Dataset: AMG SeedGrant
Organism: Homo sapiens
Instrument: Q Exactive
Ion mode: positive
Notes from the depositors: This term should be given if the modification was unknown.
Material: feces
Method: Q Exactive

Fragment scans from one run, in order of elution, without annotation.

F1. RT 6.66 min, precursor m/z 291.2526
strong (>30%): 89.0602 151.0965
medium (5-30%): 133.0860 85.1017 107.0706
weak (<5%): 291.2545 141.1639 99.1170

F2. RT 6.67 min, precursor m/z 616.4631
strong (>30%): 89.0602 133.0859 616.4629 599.4360 177.1120
medium (5-30%): 85.1017 459.2799 229.2160 273.2423 221.1379 117.0911 87.0445 141.1636 283.1743
weak (<5%): 131.0700 99.1171 185.1897 265.1639 161.1173 95.0859 239.1483 419.2593

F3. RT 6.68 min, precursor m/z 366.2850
strong (>30%): 349.2581 163.0963 147.1014 103.0393 209.1018 89.0602 229.2159
medium (5-30%): 191.0912 87.0445 103.0756 85.1017 165.1120 303.2529 107.0705 77.0603 147.0653 291.2519
weak (<5%): 199.1696 366.2826 131.0703 141.1637 99.1171

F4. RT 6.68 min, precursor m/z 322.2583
strong (>30%): 103.0757 103.0393 305.2319 119.0705 165.0757 147.0651
medium (5-30%): 87.0446 107.0706 259.2265 85.1017 89.0602
weak (<5%): 141.1636 99.1172 121.0863 185.1898

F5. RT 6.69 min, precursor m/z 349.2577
strong (>30%): 163.0964 103.0393 147.1015 89.0602 87.0446 103.0757 209.1017
medium (5-30%): 85.1017 229.2161 191.0915 349.2610 107.0707 77.0603 147.0651
weak (<5%): 199.1691 83.0861 149.0961 133.0861 131.0705 165.1121 152.1512 272.1929

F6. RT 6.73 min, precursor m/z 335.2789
strong (>30%): 89.0602 195.1226 133.0859 335.2785
medium (5-30%): 85.1017 177.1121 151.0964 107.0707 229.2160
weak (<5%): 83.0861 185.1900 87.0446 141.1637 99.1172 247.2050

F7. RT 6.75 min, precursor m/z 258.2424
strong (>30%): 258.2424 230.2475 240.2318
weak (<5%): 212.2367 86.0603

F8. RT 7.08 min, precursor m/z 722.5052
strong (>30%): 722.5043 89.0601 133.0858 705.4772 291.2313 177.1120
medium (5-30%): 87.0445 247.2052 85.1016 131.0702 335.2575 175.0963 165.0908 121.0649 221.1379 147.0802 273.2213 579.3367
weak (<5%): 317.2471 191.1064 209.1171 235.1321

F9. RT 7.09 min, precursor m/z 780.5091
strong (>30%): 780.5095 103.0393 133.0858 89.0602
medium (5-30%): 87.0445 291.2311 247.2055 131.0702 177.1117 147.0651 85.1017 235.1157 175.0964 763.4821 335.2576 121.0651 147.0805
weak (<5%): 191.0911 165.0910 219.1220 221.1380 207.1229

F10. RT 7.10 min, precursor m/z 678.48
strong (>30%): 678.4786 133.0859 89.0601 661.4513 291.2312 177.1120
medium (5-30%): 247.2053 87.0445 85.1017 131.0703 335.2574 165.0908 121.0649 221.1379 175.0964 147.0802 535.3104 209.1169 273.2212 191.1066 317.2477
weak (<5%): 255.1585

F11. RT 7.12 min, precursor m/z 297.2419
strong (>30%): 183.1378 279.2314 251.2365
medium (5-30%): 95.0859 169.1584 81.0704 261.2207 109.1014 153.1273 123.1170 135.1167 141.1274 121.1013 233.2262 243.2105 297.2415
weak (<5%): 169.1222 137.1325 83.0859 107.0857 97.1017 149.1324

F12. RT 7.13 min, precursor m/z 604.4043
strong (>30%): 604.4049 103.0393 87.0445 291.2314
medium (5-30%): 89.0602 131.0702 133.0859 587.3783 175.0963 461.2373 247.2052 165.0908 147.0650 85.1016 235.1158 335.2579 121.0649 191.0911 329.1950 177.1123 209.1176 219.1222

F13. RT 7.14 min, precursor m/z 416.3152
strong (>30%): 357.2782 375.2886
medium (5-30%): 339.2676 135.1167 161.1322 147.1166 321.2570 175.1479
weak (<5%): 149.1323 121.1012 201.1635 215.1791 195.1376 229.1586 189.1635 81.0704 243.2103 181.1220 275.2003 207.1376 221.1533 261.1844

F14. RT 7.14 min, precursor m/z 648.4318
strong (>30%): 648.4311 103.0393 87.0445 291.2313
medium (5-30%): 89.0602 133.0859 631.4039 131.0703 175.0964 247.2054 147.0651 85.1016 177.1121 165.0906 191.0912 235.1155 121.0649 505.2629 335.2575 219.1225
weak (<5%): 147.0802 207.1215

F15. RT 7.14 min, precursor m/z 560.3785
strong (>30%): 560.3789 103.0393 87.0445 417.2111 131.0703 291.2314 543.3532 175.0964
medium (5-30%): 89.0602 133.0858 285.1692 165.0908 247.2052 85.1017 191.0911 147.0651 235.1164 121.0648 209.1171 303.2316 335.2576 265.1423

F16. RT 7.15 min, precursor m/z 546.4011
strong (>30%): 529.3729 133.0859 89.0601 546.4002 291.2313 403.2322
medium (5-30%): 177.1120 247.2054 165.0909 121.0648 335.2573 209.1171 85.1017 87.0445 315.1797 221.1375 147.0802
weak (<5%): 131.0703 211.1331 359.2046 191.1063 289.2510

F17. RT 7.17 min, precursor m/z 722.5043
strong (>30%): 722.5052 133.0859 89.0602 705.4771 291.2314 177.1120
medium (5-30%): 87.0445 247.2052 131.0703 85.1017 335.2578 175.0964 165.0910 121.0649 221.1380 147.0802 149.0963 579.3380 191.1062 273.2210
weak (<5%): 209.1173 255.1593

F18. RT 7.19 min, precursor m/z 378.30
strong (>30%): 360.2879 228.2037 342.2779
medium (5-30%): 227.2004 378.2998 358.2806 340.2714 162.1358 136.1201 337.1798 135.1172 148.1201 324.2681
weak (<5%): 322.2607 355.1921 150.1356 161.1324 109.1013 177.1548 89.0601 137.1234 121.1012

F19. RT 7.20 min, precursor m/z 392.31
strong (>30%): 149.0232 150.0265 357.2783
medium (5-30%): 167.0337 375.2884 168.0371 339.2673
weak (<5%): 280.1624 356.2656 227.2005 113.1328 135.1167 161.1323 228.2032 175.1473

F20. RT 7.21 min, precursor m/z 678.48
strong (>30%): 678.4798 133.0859 89.0602 661.4512 291.2314 177.1120
medium (5-30%): 87.0446 247.2051 131.0703 85.1017 335.2574 165.0907 121.0648 175.0968 221.1377 147.0805 535.3116 209.1173 191.1062 149.0960
weak (<5%): 283.1739 235.1320

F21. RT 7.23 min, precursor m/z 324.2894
strong (>30%): 324.2893 265.2521 247.2417 283.2626
medium (5-30%): 95.0859 149.1323 81.0704 163.1479 85.1017 109.1014 135.1168 307.2628 97.1016 153.1271 83.0860 121.1013 167.1429 123.1169 139.1116 306.2788 195.1738 191.1792

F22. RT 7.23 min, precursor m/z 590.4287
strong (>30%): 573.3992 133.0859 89.0602 590.4282 291.2313 177.1121
medium (5-30%): 447.2583 165.0908 247.2053 87.0446 121.0649 85.1017 335.2572 209.1167 131.0703 221.1377 147.0802 149.0960 175.0965
weak (<5%): 273.2200 191.1065 359.2056

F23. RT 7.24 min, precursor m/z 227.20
strong (>30%): 227.2002 121.0649
medium (5-30%): 89.0601 165.0910 83.0860 191.1798 93.0702
weak (<5%): 95.0859 209.1900 135.1168 97.1015 109.1015 85.1017 81.0705 121.1013 95.0493 111.1172 133.0861 149.1320 125.0958 153.1273 111.0811

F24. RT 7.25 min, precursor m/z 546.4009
strong (>30%): 529.3727 89.0602 133.0859 546.4014 403.2319 291.2313 177.1119
medium (5-30%): 165.0909 121.0648 247.2052 335.2575 85.1016 209.1170 87.0445 147.0804 289.2509 221.1376 315.1799 149.0961
weak (<5%): 131.0703 409.2936 191.1065

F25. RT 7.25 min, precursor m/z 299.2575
strong (>30%): 299.2574 95.0859 109.1014 97.1015 83.0860
medium (5-30%): 263.2365 81.0705 123.1170 179.1791 111.1170 245.2261 281.2475 99.0808 125.1326 253.2520 149.1327 235.2424 163.1477 137.1325 135.1167 121.1015 85.0653

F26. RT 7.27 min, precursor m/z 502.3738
strong (>30%): 485.3468 359.2059 133.0859 89.0602 291.2313
medium (5-30%): 165.0909 502.3736 121.0649 177.1122 247.2055 209.1170 85.1017 335.2576 147.0804 87.0446
weak (<5%): 221.1382 271.1540 315.1801 149.0960 415.1827 235.1322 93.0702

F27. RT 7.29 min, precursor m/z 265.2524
strong (>30%): 265.2523 247.2418
medium (5-30%): 95.0859 81.0704 135.1169 121.1013 109.1014 97.1017 83.0861 149.1322 123.1167 111.1175 107.0858 163.1481 137.1324
weak (<5%): 151.1484 165.1639 177.1636 191.1794 111.0808 97.0652 93.0707

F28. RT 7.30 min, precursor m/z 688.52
strong (>30%): 89.0602 133.0859 688.5214 671.4932 177.1119
medium (5-30%): 257.2469 85.1016 117.0911 301.2734 87.0446 221.1380 503.3061 131.0703
weak (<5%): 161.1173 283.1746 213.2211 97.1016 111.1173 175.0971 169.1956 309.1926 327.2021

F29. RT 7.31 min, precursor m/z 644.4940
strong (>30%): 89.0602 133.0859 644.4942 627.4672 177.1120
medium (5-30%): 257.2474 85.1017 301.2732 117.0912 87.0445 221.1382 459.2777 97.1015 111.1170 283.1743 131.0706
weak (<5%): 447.2926 95.0860 161.1169 265.1644 213.2212 327.2008

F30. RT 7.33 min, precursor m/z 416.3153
strong (>30%): 357.2784
medium (5-30%): 339.2678 375.2889 135.1167 161.1323 321.2570 175.1479
weak (<5%): 147.1166 229.1586 121.1011 149.1323 195.1377 215.1792 243.2105 207.1377 189.1638 201.1637 181.1222 275.1998 229.1941 221.1531 235.1696
